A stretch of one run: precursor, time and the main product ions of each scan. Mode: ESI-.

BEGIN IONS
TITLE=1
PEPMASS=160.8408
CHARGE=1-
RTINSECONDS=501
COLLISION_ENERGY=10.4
116.9255 23
141.9748 10
143.8521 26
160.8410 100
END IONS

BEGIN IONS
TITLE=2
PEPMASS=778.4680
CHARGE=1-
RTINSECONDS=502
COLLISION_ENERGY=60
183.0110 11
297.1532 6
311.1662 100
312.1676 19
313.1656 9
END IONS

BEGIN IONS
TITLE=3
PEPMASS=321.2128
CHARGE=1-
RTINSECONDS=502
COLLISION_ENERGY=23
149.0944 9
170.0015 6
183.0098 100
184.0175 14
196.0187 5
197.0130 9
197.0263 26
198.0346 8
209.0928 24
210.0980 7
211.0433 5
212.0508 7
225.0577 9
302.9852 5
END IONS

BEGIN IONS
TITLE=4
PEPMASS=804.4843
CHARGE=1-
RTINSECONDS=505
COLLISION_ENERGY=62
183.0117 13
311.1673 100
312.1682 20
313.1636 5
END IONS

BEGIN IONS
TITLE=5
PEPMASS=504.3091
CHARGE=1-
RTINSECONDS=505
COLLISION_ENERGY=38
152.9948 6
168.0423 5
224.0608 6
227.1994 17
279.2318 100
280.2350 31
END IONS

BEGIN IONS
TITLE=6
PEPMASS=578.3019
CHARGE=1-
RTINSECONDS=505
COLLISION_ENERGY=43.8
108.9900 4
122.9835 5
152.9916 8
168.0406 13
168.1175 4
224.0669 35
225.0706 11
242.0783 13
244.9796 5
259.2408 16
303.1837 7
303.2314 100
304.2348 27
305.2396 9
364.9747 5
372.9872 5
421.9967 5
END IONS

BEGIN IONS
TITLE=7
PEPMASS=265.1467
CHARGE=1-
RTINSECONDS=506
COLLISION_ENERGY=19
114.9993 4
165.0931 4
175.1104 3
176.9023 2
178.9879 3
204.1758 1
204.9738 5
206.9615 2
216.9859 6
217.9908 1
224.9817 5
226.9864 1
228.8828 1
228.9711 1
229.8478 3
232.9788 2
237.9959 3
265.1461 100
END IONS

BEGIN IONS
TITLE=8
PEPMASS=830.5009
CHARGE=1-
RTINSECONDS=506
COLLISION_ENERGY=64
183.0096 9
311.1675 100
312.1708 22
313.1635 5
END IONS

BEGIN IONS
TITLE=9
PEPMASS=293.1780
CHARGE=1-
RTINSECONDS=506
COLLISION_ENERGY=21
167.9918 6
183.0105 100
184.0186 23
197.0248 10
293.1778 63
END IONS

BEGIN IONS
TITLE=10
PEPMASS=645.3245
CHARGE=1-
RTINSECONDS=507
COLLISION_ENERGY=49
183.0124 12
184.0180 5
311.1663 100
312.1706 25
313.1639 6
END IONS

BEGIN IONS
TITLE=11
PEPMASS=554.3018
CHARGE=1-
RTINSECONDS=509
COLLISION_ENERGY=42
224.0660 9
279.2316 100
280.2342 23
END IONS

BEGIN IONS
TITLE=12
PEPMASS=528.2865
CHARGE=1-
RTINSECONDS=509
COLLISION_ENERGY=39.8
168.0414 9
224.0691 11
253.2163 100
254.2184 14
255.2321 79
256.2336 12
END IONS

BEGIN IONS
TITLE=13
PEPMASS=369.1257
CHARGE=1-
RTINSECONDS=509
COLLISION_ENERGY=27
183.0088 13
311.1671 100
312.1694 24
313.1638 6
END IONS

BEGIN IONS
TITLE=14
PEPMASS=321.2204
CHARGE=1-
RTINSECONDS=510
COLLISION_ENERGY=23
183.0108 100
184.0178 10
197.0255 15
209.0932 17
210.0155 5
225.0556 5
226.0675 4
321.2188 38
END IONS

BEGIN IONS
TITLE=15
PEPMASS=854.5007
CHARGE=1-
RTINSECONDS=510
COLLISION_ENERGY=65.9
183.0097 12
311.1671 100
312.1701 16
313.1657 7
END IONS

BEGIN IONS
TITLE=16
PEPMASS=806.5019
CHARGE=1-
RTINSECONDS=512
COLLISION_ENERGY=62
183.0103 12
311.1669 100
312.1707 24
313.1651 8
END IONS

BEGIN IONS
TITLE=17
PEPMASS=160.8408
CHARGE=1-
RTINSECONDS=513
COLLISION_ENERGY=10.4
119.0298 100
136.0160 31
END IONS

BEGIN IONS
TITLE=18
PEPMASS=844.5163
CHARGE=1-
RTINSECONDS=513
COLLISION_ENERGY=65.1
183.0110 15
311.1667 4
325.1823 100
326.1846 20
327.1808 5
END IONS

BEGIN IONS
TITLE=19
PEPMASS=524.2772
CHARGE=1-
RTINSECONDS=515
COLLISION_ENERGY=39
140.0129 9
152.9963 9
168.0400 12
196.0398 10
224.0684 12
241.2144 10
242.0777 5
253.2154 100
303.2310 24
END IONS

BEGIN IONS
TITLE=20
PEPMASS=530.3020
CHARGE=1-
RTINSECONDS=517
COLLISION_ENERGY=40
224.0696 6
255.2325 100
256.2361 18
END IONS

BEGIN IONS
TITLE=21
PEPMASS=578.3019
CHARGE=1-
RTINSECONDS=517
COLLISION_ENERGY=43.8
110.0668 4
136.1203 4
149.0961 5
152.9923 9
168.0428 18
189.1641 4
205.1938 9
224.0432 9
224.0678 49
225.0683 9
231.2012 7
242.0782 13
259.2421 11
303.2320 100
304.2352 25
305.2415 5
315.0365 5
381.9914 4
END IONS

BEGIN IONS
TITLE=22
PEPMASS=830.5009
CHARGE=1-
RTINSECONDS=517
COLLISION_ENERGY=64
183.0099 11
311.1674 100
312.1701 16
313.1652 5
END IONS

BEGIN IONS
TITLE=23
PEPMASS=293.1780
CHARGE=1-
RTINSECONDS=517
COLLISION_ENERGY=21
111.0090 4
131.9359 2
166.0248 3
167.9957 4
169.9927 7
183.0116 45
184.0069 5
184.0183 15
188.9959 5
206.9816 2
210.0285 5
217.0051 2
228.9884 3
231.1959 7
239.0730 6
246.9967 4
252.9687 2
266.9844 5
272.9778 3
273.0836 3
293.1778 100
END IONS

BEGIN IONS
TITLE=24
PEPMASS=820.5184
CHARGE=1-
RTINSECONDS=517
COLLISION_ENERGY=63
183.0107 15
325.1828 100
326.1856 24
327.1820 9
END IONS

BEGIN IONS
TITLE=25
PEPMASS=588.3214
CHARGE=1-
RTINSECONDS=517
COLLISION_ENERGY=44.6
152.9943 16
154.9931 5
168.0387 22
168.9855 6
192.9868 7
211.2061 6
217.9932 8
224.0682 27
230.9868 5
242.0785 21
255.0064 8
255.2281 7
256.2264 8
260.2430 9
276.9739 9
302.9911 5
303.2298 100
304.2105 5
304.2329 17
305.2259 11
314.9680 6
320.9510 6
346.9942 6
352.9899 6
382.9850 8
402.9880 6
416.9851 8
426.9811 8
END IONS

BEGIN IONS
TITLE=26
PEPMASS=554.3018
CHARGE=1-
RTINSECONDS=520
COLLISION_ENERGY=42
152.9935 5
168.0411 5
224.0675 6
279.2329 100
280.2352 17
END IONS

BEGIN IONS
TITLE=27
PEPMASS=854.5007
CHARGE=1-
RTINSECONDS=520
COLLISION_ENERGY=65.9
183.0108 10
184.0171 4
311.1673 100
312.1709 28
313.1669 12
END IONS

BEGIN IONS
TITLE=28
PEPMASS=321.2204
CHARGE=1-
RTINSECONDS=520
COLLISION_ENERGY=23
183.0111 100
184.0178 6
197.0268 10
209.0935 8
END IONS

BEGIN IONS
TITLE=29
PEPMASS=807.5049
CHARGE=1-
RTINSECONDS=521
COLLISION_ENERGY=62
183.0121 11
184.0160 9
311.1669 100
312.1716 76
313.1664 17
END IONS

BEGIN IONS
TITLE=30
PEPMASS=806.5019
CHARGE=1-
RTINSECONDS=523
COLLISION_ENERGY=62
183.0105 9
311.1673 100
312.1704 19
313.1635 8
END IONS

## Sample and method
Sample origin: Homo sapiens
Instrument: Agilent 6550 QTOF
Clinical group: unexplained infertility
Method: RPLC negative mode
Material: follicular fluid
This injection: sample source: Follicular fluid; fertility status: UI
Title: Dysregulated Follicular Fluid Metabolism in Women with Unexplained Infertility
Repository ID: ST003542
